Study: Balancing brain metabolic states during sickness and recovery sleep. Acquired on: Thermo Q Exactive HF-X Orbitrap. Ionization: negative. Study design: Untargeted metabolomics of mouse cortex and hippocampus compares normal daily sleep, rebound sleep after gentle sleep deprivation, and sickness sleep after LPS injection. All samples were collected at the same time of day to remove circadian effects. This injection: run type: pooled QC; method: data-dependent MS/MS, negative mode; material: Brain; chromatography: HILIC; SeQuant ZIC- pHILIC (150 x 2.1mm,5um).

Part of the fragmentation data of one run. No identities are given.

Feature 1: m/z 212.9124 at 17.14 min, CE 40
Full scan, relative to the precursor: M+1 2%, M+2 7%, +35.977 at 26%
m/z	RelativeIntensity (%)
78.959	100.0
212.913	19.8

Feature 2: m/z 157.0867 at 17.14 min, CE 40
m/z	RelativeIntensity (%)
78.959	100.0

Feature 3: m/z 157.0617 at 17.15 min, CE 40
m/z	RelativeIntensity (%)
78.959	100.0

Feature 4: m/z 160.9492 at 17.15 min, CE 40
m/z	RelativeIntensity (%)
60.993	100.0
71.013	7.9
72.970	58.2
116.959	24.5
143.889	9.4
154.044	7.5

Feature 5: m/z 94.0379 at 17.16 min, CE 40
m/z	RelativeIntensity (%)
66.035	10.0
75.990	2.8
76.970	44.8
78.959	17.9
94.038	100.0

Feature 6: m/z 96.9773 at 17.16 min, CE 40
m/z	RelativeIntensity (%)
78.959	100.0
96.977	5.8

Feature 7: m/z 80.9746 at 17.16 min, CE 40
m/z	RelativeIntensity (%)
62.964	5.4
78.959	100.0
80.975	94.1

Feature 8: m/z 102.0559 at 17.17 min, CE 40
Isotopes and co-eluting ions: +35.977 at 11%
m/z	RelativeIntensity (%)
57.943	11.7
73.029	49.0
102.056	100.0

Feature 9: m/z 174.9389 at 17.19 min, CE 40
m/z	RelativeIntensity (%)
78.959	43.1
156.946	100.0

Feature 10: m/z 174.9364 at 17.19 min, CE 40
m/z	RelativeIntensity (%)
78.959	41.1
156.946	100.0

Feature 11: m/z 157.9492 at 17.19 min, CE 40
m/z	RelativeIntensity (%)
78.959	100.0
79.963	9.5
80.963	6.7
157.950	86.0

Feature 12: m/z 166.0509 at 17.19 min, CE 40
m/z	RelativeIntensity (%)
68.996	21.9
79.957	48.5
80.965	3.8
136.053	4.8
150.009	4.5
166.054	100.0

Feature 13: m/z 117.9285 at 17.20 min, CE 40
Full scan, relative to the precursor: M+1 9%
m/z	RelativeIntensity (%)
100.926	24.2
108.932	1.1
117.929	100.0

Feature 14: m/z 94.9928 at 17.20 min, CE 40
m/z	RelativeIntensity (%)
76.970	100.0
78.959	54.1
94.990	36.8

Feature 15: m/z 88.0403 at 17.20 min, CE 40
m/z	RelativeIntensity (%)
78.959	100.0
80.963	70.8
88.040	77.4

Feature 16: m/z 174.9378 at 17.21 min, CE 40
m/z	RelativeIntensity (%)
78.959	43.4
156.946	100.0

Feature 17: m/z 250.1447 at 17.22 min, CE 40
m/z	RelativeIntensity (%)
75.045	1.9
78.959	21.9
178.050	9.1
179.058	5.4
216.850	15.7
231.131	4.0
231.153	3.0
231.875	20.2
244.856	3.8
250.145	100.0

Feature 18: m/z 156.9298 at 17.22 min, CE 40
m/z	RelativeIntensity (%)
78.959	100.0

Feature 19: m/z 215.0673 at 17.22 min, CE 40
m/z	RelativeIntensity (%)
59.013	4.1
74.024	4.3
78.959	89.6
80.963	5.4
100.040	4.2
129.067	4.4
181.904	6.1
196.926	100.0
197.055	4.7
215.068	30.3

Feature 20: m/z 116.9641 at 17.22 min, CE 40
m/z	RelativeIntensity (%)
73.029	8.7
99.926	100.0

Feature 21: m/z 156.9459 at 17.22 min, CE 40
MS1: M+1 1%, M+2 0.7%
m/z	RelativeIntensity (%)
78.959	100.0
156.946	83.1

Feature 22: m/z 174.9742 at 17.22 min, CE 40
m/z	RelativeIntensity (%)
78.959	42.6
156.946	100.0

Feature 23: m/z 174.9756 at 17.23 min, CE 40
m/z	RelativeIntensity (%)
78.959	40.9
156.946	100.0

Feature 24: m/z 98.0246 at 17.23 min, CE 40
m/z	RelativeIntensity (%)
57.731	2.0
57.871	2.1
59.136	2.1
60.726	2.3
60.930	2.1
61.370	1.8
66.173	1.8
74.327	2.3
74.415	2.1
98.025	100.0

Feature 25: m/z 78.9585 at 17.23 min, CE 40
m/z	RelativeIntensity (%)
78.919	0.8
78.959	100.0

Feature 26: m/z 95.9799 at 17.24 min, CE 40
m/z	RelativeIntensity (%)
77.970	100.0
78.959	72.8
95.980	43.5

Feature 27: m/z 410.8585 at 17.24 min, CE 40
m/z	RelativeIntensity (%)
78.959	30.7
156.946	84.5
174.956	100.0
399.307	5.4

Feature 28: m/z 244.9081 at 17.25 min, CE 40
m/z	RelativeIntensity (%)
66.359	3.9
88.607	3.6
103.839	3.7
231.953	7.7
244.908	100.0

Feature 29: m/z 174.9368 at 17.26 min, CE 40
m/z	RelativeIntensity (%)
78.959	42.7
156.946	100.0

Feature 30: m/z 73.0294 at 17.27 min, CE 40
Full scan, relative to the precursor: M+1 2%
m/z	RelativeIntensity (%)
72.993	2.1
73.029	100.0

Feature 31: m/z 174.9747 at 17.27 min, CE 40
m/z	RelativeIntensity (%)
78.959	42.9
156.946	100.0

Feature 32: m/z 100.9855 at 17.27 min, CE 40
m/z	RelativeIntensity (%)
56.996	100.0
57.034	52.5
60.993	45.9
66.081	32.8

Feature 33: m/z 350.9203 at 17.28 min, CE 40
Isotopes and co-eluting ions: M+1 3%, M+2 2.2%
m/z	RelativeIntensity (%)
78.959	21.3
156.946	82.2
174.957	100.0

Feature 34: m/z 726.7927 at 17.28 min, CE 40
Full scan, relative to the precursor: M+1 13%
m/z	RelativeIntensity (%)
78.959	7.3
156.946	14.2
174.956	4.7
276.889	7.9
278.869	18.2
338.858	14.0
356.857	39.8
374.869	100.0
550.831	21.8

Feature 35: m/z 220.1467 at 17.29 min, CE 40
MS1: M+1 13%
m/z	RelativeIntensity (%)
55.036	1.2
65.045	1.2
148.053	6.9
205.123	28.3
220.147	100.0

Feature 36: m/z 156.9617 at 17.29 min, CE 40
m/z	RelativeIntensity (%)
78.959	100.0

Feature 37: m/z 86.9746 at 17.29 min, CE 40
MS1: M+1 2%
m/z	RelativeIntensity (%)
78.959	100.0

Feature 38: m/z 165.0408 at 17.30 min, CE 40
m/z	RelativeIntensity (%)
74.991	9.0
79.957	8.4
91.022	4.4
121.029	40.7
149.009	100.0
165.040	22.9

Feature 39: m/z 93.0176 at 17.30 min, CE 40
m/z	RelativeIntensity (%)
65.040	35.6
73.012	65.6
74.991	100.0
76.987	59.3

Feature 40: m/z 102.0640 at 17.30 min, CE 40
m/z	RelativeIntensity (%)
54.501	7.5
73.029	28.5
78.174	10.0
102.064	100.0

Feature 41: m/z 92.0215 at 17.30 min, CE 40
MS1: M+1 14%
m/z	RelativeIntensity (%)
60.967	6.8
65.014	6.5
74.991	26.2
75.990	100.0
75.994	18.3
92.022	15.5

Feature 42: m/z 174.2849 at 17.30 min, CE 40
m/z	RelativeIntensity (%)
78.959	40.1
156.946	100.0

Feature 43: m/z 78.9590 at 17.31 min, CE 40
m/z	RelativeIntensity (%)
78.919	0.7
78.959	100.0

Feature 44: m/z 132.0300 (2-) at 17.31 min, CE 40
m/z	RelativeIntensity (%)
65.162	15.1
65.166	18.6
67.030	21.0
74.135	14.0
88.040	100.0
91.030	24.0
108.590	14.9
132.030	33.5
202.181	16.5
228.637	65.1
249.098	16.5

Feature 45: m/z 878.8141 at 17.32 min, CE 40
m/z	RelativeIntensity (%)
66.079	5.7
78.959	6.8
156.946	59.3
174.956	100.0
211.191	4.8
227.836	5.2
350.921	48.7
482.272	5.3
769.686	7.2

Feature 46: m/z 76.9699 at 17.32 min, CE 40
m/z	RelativeIntensity (%)
50.960	1.2
53.338	1.2
59.183	1.2
59.967	1.8
59.985	8.2
61.964	1.4
76.970	100.0

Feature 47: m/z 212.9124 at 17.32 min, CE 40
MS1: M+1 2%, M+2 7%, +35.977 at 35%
m/z	RelativeIntensity (%)
78.959	100.0
212.913	20.8

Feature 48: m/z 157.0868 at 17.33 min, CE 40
m/z	RelativeIntensity (%)
78.959	100.0

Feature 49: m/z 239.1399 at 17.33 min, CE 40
m/z	RelativeIntensity (%)
78.959	10.6
85.066	4.4
126.092	15.2
158.925	100.0
220.882	5.8
223.028	34.9
227.092	18.2
239.140	28.6

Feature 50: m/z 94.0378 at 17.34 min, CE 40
m/z	RelativeIntensity (%)
66.035	10.0
74.011	2.2
75.990	2.3
76.970	30.6
78.959	15.6
94.038	100.0

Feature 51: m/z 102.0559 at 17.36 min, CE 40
m/z	RelativeIntensity (%)
60.073	10.2
73.029	44.7
73.878	9.2
102.056	100.0

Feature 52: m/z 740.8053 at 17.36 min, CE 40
m/z	RelativeIntensity (%)
78.959	11.5
156.946	67.7
174.957	100.0
270.951	6.2
304.266	5.9
350.921	24.1
543.974	5.5

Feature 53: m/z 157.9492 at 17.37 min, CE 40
m/z	RelativeIntensity (%)
78.959	100.0
79.963	7.6
157.950	86.5

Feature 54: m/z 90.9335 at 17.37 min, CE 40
m/z	RelativeIntensity (%)
59.967	5.5
74.991	100.0
90.933	4.9

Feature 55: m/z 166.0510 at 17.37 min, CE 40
m/z	RelativeIntensity (%)
68.996	18.5
79.957	51.2
80.965	3.1
136.053	5.5
150.009	4.3
166.054	100.0

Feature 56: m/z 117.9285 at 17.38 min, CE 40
m/z	RelativeIntensity (%)
61.517	1.3
74.567	1.0
100.926	23.4
115.351	1.2
117.929	100.0

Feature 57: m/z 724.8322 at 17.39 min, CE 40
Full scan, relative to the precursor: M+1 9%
m/z	RelativeIntensity (%)
78.959	12.1
156.946	69.9
174.957	100.0
350.921	7.9
372.900	31.6

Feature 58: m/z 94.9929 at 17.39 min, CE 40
m/z	RelativeIntensity (%)
76.970	100.0
78.959	52.1
94.990	36.4

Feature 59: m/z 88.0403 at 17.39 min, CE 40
m/z	RelativeIntensity (%)
78.959	100.0
80.963	83.9
88.041	72.9

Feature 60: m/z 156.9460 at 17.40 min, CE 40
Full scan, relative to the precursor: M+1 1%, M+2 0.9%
m/z	RelativeIntensity (%)
78.959	100.0
156.946	94.4
